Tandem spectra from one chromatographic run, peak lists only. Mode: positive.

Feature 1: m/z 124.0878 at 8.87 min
80.0551 (42), 83.0685 (100), 84.0455 (30), 84.0898 (30), 115.9704 (90)

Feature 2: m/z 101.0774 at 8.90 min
98.0125 (13), 101.0765 (100)

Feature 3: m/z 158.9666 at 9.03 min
90.9840 (100), 91.9880 (6), 102.1000 (7), 158.9684 (5)

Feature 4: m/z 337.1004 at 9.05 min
82.0806 (59), 167.0858 (88), 167.9328 (69), 169.0341 (72), 184.8940 (63), 209.1830 (56), 219.2150 (69), 270.9889 (100), 310.1196 (63), 335.2487 (66)

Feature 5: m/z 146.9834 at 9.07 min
100.1235 (4), 105.9655 (6), 121.9662 (4), 122.9747 (5), 123.9697 (100), 124.9693 (4), 133.9625 (19), 146.9857 (24)

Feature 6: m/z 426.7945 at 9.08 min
80.9543 (9), 82.9505 (6), 90.9817 (100), 135.9765 (6), 159.0318 (6), 164.1526 (8), 173.1332 (6), 184.8924 (11), 190.9043 (10), 207.1803 (6), 226.9646 (10), 233.1437 (6), 237.1109 (5), 239.0969 (6), 252.8819 (5), 254.8831 (5), 256.9265 (7), 258.8917 (5), 285.1141 (5), 286.8080 (10), 289.1640 (6), 293.1265 (7), 312.8411 (8), 355.3191 (8), 358.7914 (6), 359.2544 (6), 385.1718 (7), 402.4200 (5), 404.3133 (8), 408.0923 (9), 408.3769 (9), 409.3816 (6), 424.3757 (5), 425.1771 (8), 425.2102 (8), 425.2878 (12)

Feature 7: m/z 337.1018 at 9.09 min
79.0608 (8), 125.1375 (5), 132.9958 (7), 135.0052 (6), 140.1199 (6), 141.0753 (4), 169.0363 (9), 188.1217 (6), 197.0744 (7), 200.9618 (6), 219.1253 (6), 224.1533 (6), 239.0010 (4), 252.8712 (4), 267.2793 (9), 268.9738 (4), 277.1374 (5), 279.0861 (5), 317.1636 (6), 320.2082 (4), 335.3334 (4), 337.1066 (100)

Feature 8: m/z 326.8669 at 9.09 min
90.9836 (100), 132.0090 (6), 158.9680 (63), 174.8943 (8), 190.0264 (8), 190.8989 (14), 192.8750 (10), 208.9192 (6), 215.0659 (7), 220.9189 (11), 228.8786 (6), 245.8681 (5), 246.9103 (6), 261.8997 (11), 262.8983 (6), 279.9099 (16), 284.9124 (6), 304.6836 (6)

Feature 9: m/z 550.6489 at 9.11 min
90.9827 (19), 121.0015 (20), 148.9394 (15), 158.9696 (26), 162.9095 (15), 175.9588 (14), 190.9095 (18), 209.9670 (16), 216.1031 (15), 216.8857 (14), 216.9255 (46), 226.9471 (28), 242.9257 (18), 252.8446 (21), 286.8186 (14), 289.9009 (16), 295.2794 (18), 298.3511 (100), 299.3526 (15), 302.8325 (15), 337.0539 (15), 353.8046 (24), 369.7953 (24), 385.9055 (21), 446.6799 (26), 467.0189 (22), 474.9315 (19), 481.2608 (15), 484.0186 (18), 486.9458 (17), 494.0165 (19), 497.0660 (15), 531.4741 (15), 547.3000 (21), 547.3502 (35), 548.9956 (15)

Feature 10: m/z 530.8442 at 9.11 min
80.9540 (13), 90.9829 (22), 140.0559 (6), 146.9152 (11), 158.9653 (11), 175.1509 (6), 181.0899 (6), 184.8848 (12), 190.0217 (8), 190.9059 (19), 191.9053 (16), 192.9104 (13), 197.0841 (8), 200.9542 (7), 208.9150 (12), 215.1697 (7), 226.9552 (100), 242.8478 (6), 267.0619 (5), 286.8177 (6), 294.1434 (5), 296.8659 (6), 324.8135 (6), 328.8962 (8), 329.0960 (5), 358.8142 (7), 365.0086 (8), 393.9481 (5), 419.8474 (9), 437.2110 (9), 442.8006 (5), 446.7070 (8), 486.7266 (5), 494.2765 (7), 514.8986 (7), 529.3339 (13)

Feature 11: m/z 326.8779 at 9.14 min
90.9836 (100), 116.9762 (6), 158.9667 (61), 160.0914 (4), 184.8924 (4), 186.8915 (5), 190.9005 (4), 194.8457 (5), 208.9139 (6), 229.8940 (6), 230.8717 (4), 235.9052 (8), 240.8466 (7), 242.8508 (5), 263.8904 (4), 269.9204 (6), 279.9122 (4), 300.0500 (4), 308.0283 (6), 319.0624 (6), 325.0843 (6), 325.1418 (6), 325.3438 (6)

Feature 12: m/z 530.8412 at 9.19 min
90.9822 (35), 91.9865 (5), 139.0446 (6), 158.9713 (27), 190.0296 (6), 190.8637 (9), 190.9083 (14), 191.9005 (8), 208.9188 (10), 210.9671 (7), 216.1214 (7), 226.9548 (100), 235.8132 (6), 243.2361 (7), 243.9583 (6), 260.9553 (6), 268.9648 (5), 285.8052 (4), 294.0520 (5), 294.9304 (5), 298.9984 (5), 310.9996 (7), 319.0570 (5), 325.0199 (5), 326.8972 (5), 362.9299 (5), 394.8858 (13), 396.8247 (5), 461.0406 (6), 461.2549 (5), 486.9744 (6), 487.0472 (8), 528.2934 (6), 528.4481 (9)

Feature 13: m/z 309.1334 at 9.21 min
80.9477 (8), 82.9492 (5), 90.9817 (9), 132.0148 (8), 138.9169 (11), 158.9720 (9), 184.8927 (16), 198.1000 (5), 213.9861 (8), 242.8614 (6), 262.8774 (5), 263.9240 (10), 293.0412 (12), 307.0481 (7), 307.1593 (12), 309.1296 (100)

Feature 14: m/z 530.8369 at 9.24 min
80.9547 (5), 82.9550 (7), 90.9821 (14), 91.9857 (4), 122.9893 (3), 157.1283 (4), 158.9692 (17), 176.9228 (3), 184.8932 (11), 190.9058 (4), 191.0443 (4), 192.9008 (6), 206.9362 (3), 209.0694 (5), 209.9223 (4), 226.8247 (3), 226.8868 (4), 226.9545 (100), 227.2025 (4), 285.8120 (4), 292.9577 (4), 294.9420 (10), 344.9911 (5), 352.7966 (3), 362.9438 (4), 365.9887 (3), 374.8054 (3), 380.9044 (4), 393.2207 (4), 400.7201 (4), 414.8238 (3), 418.7967 (4), 483.9904 (5), 513.2750 (4), 528.7644 (3), 529.2653 (5)

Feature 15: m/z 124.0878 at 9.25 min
83.0662 (100), 119.9622 (20)

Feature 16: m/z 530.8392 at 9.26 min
90.9817 (14), 111.0562 (4), 115.9730 (6), 140.0709 (4), 158.9695 (25), 159.9689 (4), 184.8936 (5), 190.8991 (4), 192.9118 (3), 208.9159 (4), 226.8514 (8), 226.9530 (100), 227.9585 (12), 234.0185 (4), 242.9692 (3), 247.0968 (5), 247.9613 (4), 258.0104 (8), 278.8197 (5), 282.2754 (3), 283.2685 (6), 284.2688 (10), 290.9753 (3), 321.1470 (4), 326.8246 (4), 361.7820 (6), 362.9286 (11), 393.2345 (5), 399.0619 (5), 415.1482 (6), 450.9796 (6), 465.0162 (4), 482.7607 (6), 485.7421 (5), 516.1203 (4), 528.3939 (4)

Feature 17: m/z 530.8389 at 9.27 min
80.9537 (4), 90.9839 (27), 92.9869 (4), 128.9631 (4), 158.9684 (25), 159.9729 (4), 177.0755 (4), 190.8994 (8), 191.9151 (6), 216.9204 (6), 226.9548 (100), 228.9644 (4), 267.8094 (4), 268.9586 (5), 285.1812 (4), 291.1664 (4), 294.9435 (6), 302.8262 (5), 310.8436 (4), 325.8102 (4), 325.9800 (5), 326.8912 (4), 351.8101 (4), 352.7989 (8), 360.8639 (4), 361.0884 (8), 362.9387 (7), 393.1985 (4), 404.8104 (4), 415.3048 (4), 415.8418 (5), 416.8404 (6), 418.7601 (4), 460.9771 (4), 463.1845 (5), 468.1098 (5)

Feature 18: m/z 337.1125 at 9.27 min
135.1012 (61), 163.1447 (79), 183.0847 (70), 222.9765 (70), 241.2433 (52), 269.0016 (52), 282.2830 (48), 335.2251 (100)

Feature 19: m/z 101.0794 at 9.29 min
101.0768 (100), 101.1132 (5)

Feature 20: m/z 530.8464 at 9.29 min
90.9832 (50), 135.0054 (5), 140.0688 (6), 158.9683 (38), 182.1328 (4), 184.8810 (5), 190.9096 (25), 192.9053 (4), 202.9027 (7), 226.9538 (100), 227.9580 (8), 230.9858 (6), 240.9937 (5), 259.0908 (5), 259.9190 (5), 273.0986 (4), 283.8187 (6), 284.9401 (6), 294.9391 (6), 352.7862 (4), 352.8145 (4), 359.0272 (6), 360.8605 (4), 362.9237 (8), 393.9179 (4), 397.0215 (4), 399.2070 (6), 400.7356 (7), 419.8671 (5), 420.3264 (6), 461.0480 (5), 482.7530 (4), 492.3303 (4), 495.2985 (5), 528.4361 (7)

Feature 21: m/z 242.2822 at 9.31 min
85.1075 (27), 90.9830 (100), 107.9743 (27), 113.1425 (19), 173.0853 (17), 175.0419 (21), 184.8907 (26), 198.2311 (16), 228.8896 (19), 240.0775 (21)

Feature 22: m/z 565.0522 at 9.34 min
90.9822 (27), 158.9667 (30), 171.0179 (7), 200.9511 (7), 202.9091 (10), 202.9629 (8), 226.9543 (100), 233.0269 (8), 234.0186 (9), 258.8875 (6), 270.9826 (7), 282.2485 (7), 282.2796 (17), 282.8115 (6), 284.8257 (13), 288.9460 (6), 293.9791 (7), 294.9359 (9), 295.8653 (6), 309.3293 (11), 310.3099 (12), 311.0170 (6), 326.8802 (7), 328.3195 (6), 352.7962 (11), 358.8979 (6), 362.9312 (16), 378.8200 (7), 428.2158 (8), 452.9463 (8), 500.7917 (8), 522.9003 (12), 546.9846 (6), 562.4460 (6), 563.3837 (8), 565.0532 (31)

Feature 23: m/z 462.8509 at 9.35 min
90.9823 (73), 107.9717 (5), 133.0887 (8), 135.0137 (9), 140.0760 (6), 158.9297 (7), 158.9686 (100), 195.1766 (7), 211.2325 (7), 226.0563 (9), 226.9530 (75), 227.0194 (5), 248.9505 (6), 268.9692 (9), 277.2105 (5), 294.9297 (5), 324.9799 (7), 326.9301 (4), 329.9549 (6), 331.1034 (6), 350.8274 (9), 352.7677 (5), 392.9602 (5), 405.2804 (6), 417.0106 (6), 448.4659 (5), 459.8629 (6), 460.3096 (8), 461.3278 (6)

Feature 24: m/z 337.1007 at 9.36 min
98.9262 (89), 125.0281 (100), 140.0760 (82), 158.1021 (64), 163.1292 (75), 170.9729 (75), 190.9003 (71), 210.0904 (82), 214.0337 (61), 218.8633 (82), 233.1088 (75), 249.1023 (86), 269.8586 (57), 315.0234 (79), 321.3202 (71)

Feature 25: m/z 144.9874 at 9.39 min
121.9709 (100), 123.9679 (3), 131.9663 (11), 144.9875 (19)

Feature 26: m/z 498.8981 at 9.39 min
90.9825 (26), 132.9928 (6), 135.1237 (8), 158.9691 (60), 162.0199 (8), 171.0127 (9), 172.0158 (8), 182.8974 (8), 184.8901 (22), 190.9063 (6), 200.9977 (7), 204.9079 (9), 207.0427 (7), 226.9186 (8), 226.9531 (100), 250.8822 (11), 252.8791 (11), 260.8927 (7), 271.3244 (8), 282.8177 (8), 284.8158 (19), 288.1121 (8), 294.9446 (8), 295.8974 (7), 296.0234 (7), 329.8959 (8), 332.0153 (9), 360.9021 (7), 362.9370 (10), 362.9688 (10), 454.9578 (12), 456.9950 (7), 481.3678 (7), 496.5654 (7), 496.8399 (14), 497.2159 (11)

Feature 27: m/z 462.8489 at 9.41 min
90.9827 (82), 108.9780 (10), 132.9983 (6), 137.9085 (6), 158.8247 (7), 158.9665 (44), 173.9923 (6), 182.9026 (7), 184.8953 (14), 190.9032 (7), 193.7773 (11), 224.9635 (9), 226.9553 (100), 276.9719 (6), 291.9492 (5), 310.1371 (8), 325.1896 (6), 326.8419 (7), 326.8803 (9), 333.2074 (5), 350.8040 (10), 354.0706 (8), 397.0730 (8), 460.3433 (5)

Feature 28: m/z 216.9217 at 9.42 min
80.9542 (100), 90.9801 (16), 174.9987 (5), 176.0941 (7), 215.2481 (6)

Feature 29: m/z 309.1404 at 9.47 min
80.9551 (50), 82.9503 (42), 90.9812 (100), 111.1205 (66), 166.9769 (68), 174.9416 (52), 221.1179 (64), 240.9091 (40), 241.0036 (36), 242.8278 (36), 265.1111 (46), 289.1304 (38), 307.1552 (46)

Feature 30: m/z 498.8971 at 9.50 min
80.9543 (13), 90.9815 (62), 101.0775 (9), 152.9611 (7), 158.9706 (16), 160.9138 (7), 168.0862 (6), 209.0005 (9), 222.9868 (7), 226.9172 (6), 226.9561 (100), 226.9942 (12), 227.9566 (13), 243.9568 (7), 252.8775 (23), 258.2108 (8), 282.7866 (6), 284.8109 (10), 294.9400 (6), 303.1464 (6), 318.8879 (5), 333.0160 (6), 348.2594 (6), 355.2399 (7), 362.9222 (18), 363.9337 (9), 371.0406 (8), 388.8416 (7), 396.1656 (7), 414.9847 (7), 475.3908 (7), 480.9562 (7), 496.3462 (16), 496.8186 (18), 497.2873 (12), 497.3685 (9)

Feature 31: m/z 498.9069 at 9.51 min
90.9834 (18), 137.0188 (5), 158.9677 (39), 159.9746 (8), 175.0014 (9), 182.8951 (12), 182.9762 (10), 183.0699 (6), 184.8770 (5), 184.8940 (10), 195.0966 (6), 205.1068 (5), 226.9543 (100), 228.9667 (5), 229.9608 (5), 252.8795 (10), 256.9935 (6), 258.8915 (4), 277.1420 (4), 284.8144 (10), 285.7881 (5), 308.9824 (5), 326.8063 (5), 326.9480 (5), 362.9229 (7), 362.9485 (6), 365.0034 (5), 377.0517 (5), 407.7184 (8), 414.9545 (5), 429.0357 (9), 431.2443 (5), 440.9580 (5), 496.2556 (5), 496.3275 (15), 496.8085 (6)

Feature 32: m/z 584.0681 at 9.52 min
80.9550 (7), 158.9689 (19), 176.9711 (9), 184.8896 (8), 186.8909 (9), 208.9030 (7), 215.1477 (10), 216.9216 (10), 226.9581 (16), 233.0288 (14), 249.8622 (11), 262.8857 (7), 271.0676 (8), 290.0112 (12), 315.3391 (10), 345.0004 (7), 352.8190 (7), 367.7957 (9), 378.9888 (14), 379.9170 (8), 380.9060 (7), 399.9234 (14), 400.9053 (10), 418.9818 (12), 446.2266 (8), 446.8094 (12), 505.3113 (8), 508.1065 (8), 517.0401 (7), 518.9813 (9), 558.0060 (10), 580.2801 (11), 581.5712 (7), 582.0081 (7), 582.3704 (42), 584.0614 (100)

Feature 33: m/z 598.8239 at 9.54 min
82.9530 (6), 90.9788 (13), 135.0066 (5), 156.9910 (6), 158.9684 (40), 161.0169 (6), 162.9972 (5), 170.0359 (5), 184.8986 (7), 191.0164 (6), 200.9541 (13), 226.9535 (100), 258.8948 (6), 280.8293 (6), 284.8131 (5), 294.9101 (5), 294.9407 (11), 295.8977 (6), 299.1191 (7), 337.1066 (8), 352.8085 (7), 362.3408 (5), 362.9315 (34), 364.9403 (6), 373.0128 (8), 393.9278 (6), 411.0627 (5), 430.2290 (10), 430.9144 (17), 430.9851 (7), 462.8749 (7), 528.4100 (8), 531.3604 (9), 531.4016 (8), 595.3646 (5), 597.2968 (5)

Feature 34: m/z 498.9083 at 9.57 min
90.9835 (24), 158.9373 (10), 158.9688 (28), 184.8961 (16), 223.1201 (6), 226.9566 (100), 227.8719 (5), 229.2510 (6), 238.9545 (5), 285.1881 (5), 286.9839 (5), 294.9213 (6), 294.9416 (8), 295.1040 (5), 296.0164 (5), 297.1061 (5), 297.9889 (5), 298.9793 (8), 302.8929 (5), 320.8472 (6), 320.8790 (9), 329.0347 (6), 362.9252 (21), 364.9263 (6), 365.0075 (6), 365.0435 (6), 430.9162 (7), 445.2866 (6), 449.8867 (5), 454.9795 (5), 460.9680 (5), 463.4766 (7), 477.4051 (5), 496.4453 (8), 497.0016 (6), 497.3348 (6)

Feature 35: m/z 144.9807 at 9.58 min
121.9708 (100), 123.9693 (4), 131.9668 (11)

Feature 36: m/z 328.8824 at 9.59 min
90.9832 (100), 145.0672 (6), 158.9682 (53), 159.9698 (5), 163.0009 (5), 190.9055 (11), 191.8979 (4), 230.8993 (4), 233.8953 (5), 240.8773 (4), 253.9133 (6), 277.7022 (7), 284.8151 (4), 327.2145 (3)

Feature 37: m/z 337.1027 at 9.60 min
132.9984 (8), 139.0844 (5), 163.1102 (5), 200.9601 (12), 206.9829 (4), 210.9789 (4), 225.9026 (4), 250.2054 (8), 262.2550 (3), 269.1442 (4), 292.1636 (4), 293.1184 (4), 296.1427 (4), 337.1024 (100)

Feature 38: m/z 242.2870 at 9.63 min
85.1077 (14), 86.1092 (3), 90.9830 (4), 107.9736 (8), 172.9858 (3), 220.8850 (2), 225.1261 (2), 242.2879 (100)

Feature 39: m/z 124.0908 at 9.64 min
83.0679 (2), 124.0918 (100)

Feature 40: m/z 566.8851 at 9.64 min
87.0487 (8), 90.9812 (17), 158.9682 (32), 218.9333 (14), 226.9546 (100), 228.0357 (5), 233.0258 (5), 245.1063 (7), 266.9237 (5), 282.2981 (8), 283.2808 (5), 284.8157 (4), 284.9682 (5), 294.9546 (13), 300.2888 (5), 309.1663 (4), 310.3087 (13), 312.3159 (5), 325.0098 (6), 327.3339 (5), 333.0161 (4), 352.8032 (8), 362.9297 (40), 365.0555 (5), 396.2978 (6), 402.8901 (6), 417.8251 (5), 427.8029 (5), 429.2650 (5), 430.9126 (19), 498.8968 (5), 499.4025 (5), 563.3828 (8), 563.5032 (5), 564.3849 (6), 564.4471 (5)

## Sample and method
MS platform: impact
Run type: blank
Method: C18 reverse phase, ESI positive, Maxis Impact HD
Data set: Malawi Legume Study
Repository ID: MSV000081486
